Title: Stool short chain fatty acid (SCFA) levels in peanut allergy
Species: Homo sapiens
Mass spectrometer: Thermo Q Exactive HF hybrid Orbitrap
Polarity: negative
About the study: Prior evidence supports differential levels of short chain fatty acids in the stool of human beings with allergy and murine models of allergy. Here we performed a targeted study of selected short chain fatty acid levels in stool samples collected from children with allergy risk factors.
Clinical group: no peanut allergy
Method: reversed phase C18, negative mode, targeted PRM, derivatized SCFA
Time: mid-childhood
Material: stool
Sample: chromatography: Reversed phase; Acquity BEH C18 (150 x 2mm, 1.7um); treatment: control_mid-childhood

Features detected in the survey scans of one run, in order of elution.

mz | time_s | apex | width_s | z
483.131 | 413 | 1.5e4 | 2 | -
237.925 | 413 | 1.2e4 | 4 | -
442.895 | 413 | 1.0e4 | 6 | -
322.022 | 414 | 2.2e4 | 3 | -
153.052 | 414 | 2.0e4 | 4 | -
235.862 | 414 | 1.9e4 | 6 | -
374.907 | 414 | 1.6e4 | 70 | -
193.009 | 414 | 1.6e4 | 3 | -
260.107 | 414 | 1.4e4 | 2 | -
272.981 | 414 | 1.4e4 | 2 | -
289.121 | 414 | 1.2e4 | 4 | -
306.997 | 414 | 1.2e4 | 2 | -
218.988 | 414 | 1.2e4 | 25 | -
190.993 | 414 | 1.0e4 | 2 | -
258.104 | 414 | 2.4e4 | 4 | -
415.986 | 414 | 1.9e4 | 4 | -
461.178 | 414 | 1.8e4 | 4 | -
187.941 | 414 | 1.7e4 | 4 | -
191.019 | 414 | 1.5e4 | 5 | -
446.907 | 414 | 1.4e4 | 16 | -
272.899 | 414 | 1.3e4 | 3 | -
169.091 | 414 | 1.1e4 | 2 | -
154.014 | 414 | 1.1e4 | 9 | -
326.091 | 414 | 1.1e4 | 3 | -
473.113 | 414 | 1.1e4 | 5 | -
396.892 | 414 | 1.0e4 | 48 | -
165.019 | 414 | 2.3e4 | 3 | -
269.006 | 414 | 1.8e4 | 21 | -
321.032 | 414 | 1.6e4 | 4 | -
264.935 | 414 | 1.4e4 | 13 | -
162.998 | 414 | 1.2e4 | 4 | -
174.998 | 414 | 8.4e3 | 4 | -
252.075 | 415 | 2.4e4 | 4 | -
285.001 | 415 | 2.0e4 | 4 | -
254.990 | 415 | 1.7e4 | 5 | -
253.082 | 415 | 1.5e4 | 3 | -
251.008 | 415 | 1.5e4 | 2 | -
391.110 | 415 | 1.4e4 | 3 | -
277.097 | 415 | 2.4e4 | 4 | -
250.995 | 415 | 2.2e4 | 25 | -
296.089 | 415 | 1.7e4 | 4 | -
359.104 | 415 | 1.5e4 | 3 | -
201.932 | 415 | 1.1e4 | 43 | -
228.908 | 415 | 1.8e4 | 8 | -
188.101 | 415 | 1.1e4 | 4 | -
151.039 | 415 | 1.1e4 | 12 | -
211.092 | 415 | 2.2e4 | 4 | -
422.185 | 415 | 1.9e4 | 3 | -
150.946 | 415 | 1.4e4 | 5 | -
352.996 | 415 | 1.4e4 | 4 | -
295.029 | 415 | 1.2e4 | 5 | -
278.104 | 415 | 1.2e4 | 6 | -
341.127 | 415 | 1.2e4 | 2 | -
207.878 | 415 | 9.5e3 | 3 | -
171.007 | 416 | 1.9e4 | 9 | -
166.943 | 416 | 1.2e4 | 3 | -
331.023 | 416 | 1.2e4 | 7 | -
189.889 | 416 | 1.2e4 | 5 | -
219.008 | 416 | 1.2e4 | 5 | -
321.182 | 416 | 9.6e3 | 6 | -
174.997 | 416 | 7.8e3 | 4 | -
221.004 | 416 | 2.0e4 | 5 | -
221.903 | 416 | 1.3e4 | 15 | -
283.021 | 416 | 1.2e4 | 11 | -
200.998 | 416 | 9.2e3 | 12 | -
223.902 | 416 | 1.7e4 | 66 | -
332.938 | 416 | 1.2e4 | 3 | -
185.006 | 416 | 7.6e3 | 14 | -
164.895 | 417 | 1.3e4 | 14 | -
288.937 | 417 | 1.0e4 | 4 | -
330.900 | 417 | 9.3e3 | 65 | -
420.984 | 417 | 1.7e4 | 4 | -
308.959 | 417 | 1.1e4 | 3 | -
185.081 | 417 | 9.2e3 | 30 | -
282.954 | 417 | 1.4e4 | 15 | -
339.909 | 417 | 1.3e4 | 26 | -
272.899 | 417 | 1.1e4 | 59 | -
352.873 | 417 | 1.1e4 | 12 | -
333.899 | 417 | 9.6e3 | 20 | -
314.874 | 417 | 9.0e3 | 29 | -
218.321 | 417 | 8.9e3 | 1 | -
173.944 | 417 | 8.7e3 | 42 | -
411.855 | 417 | 7.2e3 | 4 | -
265.890 | 417 | 1.4e4 | 66 | -
184.889 | 417 | 1.4e4 | 66 | -
356.831 | 417 | 1.1e4 | 3 | -
283.947 | 417 | 1.1e4 | 21 | -
155.873 | 417 | 1.0e4 | 30 | -
211.918 | 417 | 9.6e3 | 36 | -
211.831 | 417 | 9.6e3 | 55 | -
160.982 | 417 | 9.2e3 | 8 | -
218.982 | 417 | 8.9e3 | 14 | -
433.872 | 417 | 8.6e3 | 59 | -
155.931 | 417 | 7.9e3 | 33 | -
292.106 | 417 | 7.6e3 | 2 | -
196.941 | 417 | 6.7e3 | 7 | -
341.005 | 417 | 6.4e3 | 2 | -
159.102 | 417 | 5.3e3 | 2 | -
232.932 | 418 | 1.4e4 | 66 | -
321.904 | 418 | 1.0e4 | 54 | -
